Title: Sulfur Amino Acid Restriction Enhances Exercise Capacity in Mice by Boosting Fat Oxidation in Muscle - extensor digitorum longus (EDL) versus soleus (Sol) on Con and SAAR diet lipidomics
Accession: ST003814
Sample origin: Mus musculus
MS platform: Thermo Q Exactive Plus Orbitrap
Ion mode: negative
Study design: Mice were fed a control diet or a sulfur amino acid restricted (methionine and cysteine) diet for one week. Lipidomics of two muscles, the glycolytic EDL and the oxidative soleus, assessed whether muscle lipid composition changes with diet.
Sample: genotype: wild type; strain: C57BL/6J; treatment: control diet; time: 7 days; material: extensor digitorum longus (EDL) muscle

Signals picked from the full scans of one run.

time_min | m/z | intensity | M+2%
19.41 | 563.578 | 6.0e5 | -
19.41 | 961.706 | 3.1e5 | -
19.41 | 598.517 | 2.1e5 | -
19.41 | 989.802 | 2.1e5 | -
19.41 | 681.512 | 2.0e5 | -
19.43 | 626.548 | 2.1e5 | -
19.43 | 991.771 | 1.7e5 | 88
19.43 | 840.535 | 1.5e5 | -
19.43 | 783.735 | 1.4e5 | -
19.45 | 822.795 | 2.1e5 | -
19.50 | 940.725 | 7.2e5 | 22
19.50 | 985.707 | 2.2e5 | -
19.50 | 837.675 | 1.6e5 | -
19.52 | 937.751 | 3.1e5 | -
19.52 | 731.766 | 2.2e5 | -
19.59 | 863.691 | 1.1e6 | 48
19.59 | 937.706 | 9.3e5 | -
19.59 | 745.781 | 4.1e5 | -
19.62 | 577.593 | 9.0e5 | 10
19.62 | 961.751 | 1.7e5 | -
19.62 | 793.802 | 1.5e5 | -
19.64 | 934.565 | 9.7e5 | 17
19.64 | 733.628 | 6.3e5 | -
19.64 | 964.725 | 4.5e5 | -
19.64 | 762.510 | 3.1e5 | -
19.64 | 937.536 | 2.1e5 | -
19.64 | 866.589 | 1.8e5 | -
19.64 | 807.817 | 1.7e5 | -
19.64 | 760.799 | 1.7e5 | -
19.66 | 963.721 | 4.2e5 | -
19.71 | 913.751 | 4.9e5 | -
19.78 | 939.766 | 7.6e5 | 22
19.80 | 832.398 | 1.8e5 | -
19.83 | 942.740 | 8.4e5 | 20
19.85 | 913.706 | 3.7e5 | -
19.87 | 591.609 | 4.0e5 | -
19.87 | 762.633 | 3.4e5 | -
19.87 | 759.796 | 3.0e5 | -
19.90 | 939.722 | 1.1e6 | 57
19.92 | 865.707 | 7.6e5 | 45
19.92 | 966.740 | 3.8e5 | -
19.92 | 963.766 | 2.6e5 | -
19.92 | 889.751 | 1.8e5 | -
19.97 | 965.735 | 3.0e5 | -
19.97 | 575.376 | 1.4e5 | -
19.99 | 773.812 | 1.5e5 | -
20.01 | 915.766 | 7.4e5 | 17
20.01 | 337.236 | 6.8e5 | -
20.01 | 431.337 | 4.5e5 | -
20.01 | 391.198 | 1.6e5 | -
20.01 | 405.214 | 1.5e5 | -
20.01 | 347.171 | 1.4e5 | -
20.04 | 242.176 | 1.1e6 | -
20.04 | 341.109 | 2.8e5 | -
20.04 | 317.161 | 2.3e5 | -
20.04 | 228.161 | 1.5e5 | -
20.06 | 249.150 | 5.3e5 | -
20.06 | 214.145 | 1.5e5 | -
20.06 | 451.290 | 1.4e5 | -
20.08 | 761.660 | 1.1e6 | 15
20.08 | 941.782 | 9.9e5 | 22
20.08 | 449.293 | 1.6e5 | -
20.10 | 787.827 | 3.1e5 | -
20.10 | 643.532 | 1.6e5 | -
20.13 | 962.596 | 2.8e5 | -
20.15 | 849.865 | 1.5e5 | -
20.15 | 835.849 | 1.4e5 | -
20.15 | 802.847 | 1.4e5 | -
20.17 | 944.756 | 1.0e6 | 24
20.17 | 788.831 | 2.0e5 | -
20.22 | 943.752 | 6.0e5 | -
20.22 | 970.770 | 1.7e5 | -
20.22 | 905.738 | 1.6e5 | -
20.24 | 801.843 | 2.7e5 | -
20.27 | 867.722 | 6.1e5 | 46
20.27 | 968.756 | 1.9e5 | -
20.27 | 748.486 | 1.4e5 | -
20.29 | 605.624 | 5.4e5 | -
20.31 | 893.737 | 1.4e6 | 48
20.31 | 917.782 | 3.7e5 | -
20.31 | 815.859 | 1.5e5 | -
20.34 | 619.641 | 3.3e5 | -
20.41 | 943.798 | 4.7e5 | -
20.52 | 946.772 | 1.2e6 | 26
20.52 | 990.627 | 2.1e5 | -
20.55 | 945.768 | 8.8e5 | -
20.55 | 972.787 | 3.8e5 | 22
20.55 | 789.691 | 3.1e5 | -
20.55 | 877.896 | 1.4e5 | -
20.57 | 633.656 | 6.8e5 | 13
20.64 | 671.562 | 2.3e5 | -
20.66 | 933.768 | 1.7e5 | 53
20.66 | 971.777 | 1.4e5 | -
20.73 | 895.753 | 3.9e5 | 45
20.80 | 864.576 | 8.1e5 | -
20.80 | 921.768 | 7.6e5 | 47
20.80 | 816.575 | 3.2e5 | -
20.82 | 647.671 | 3.9e5 | -
20.82 | 699.604 | 3.6e5 | -
20.87 | 948.788 | 5.3e5 | -
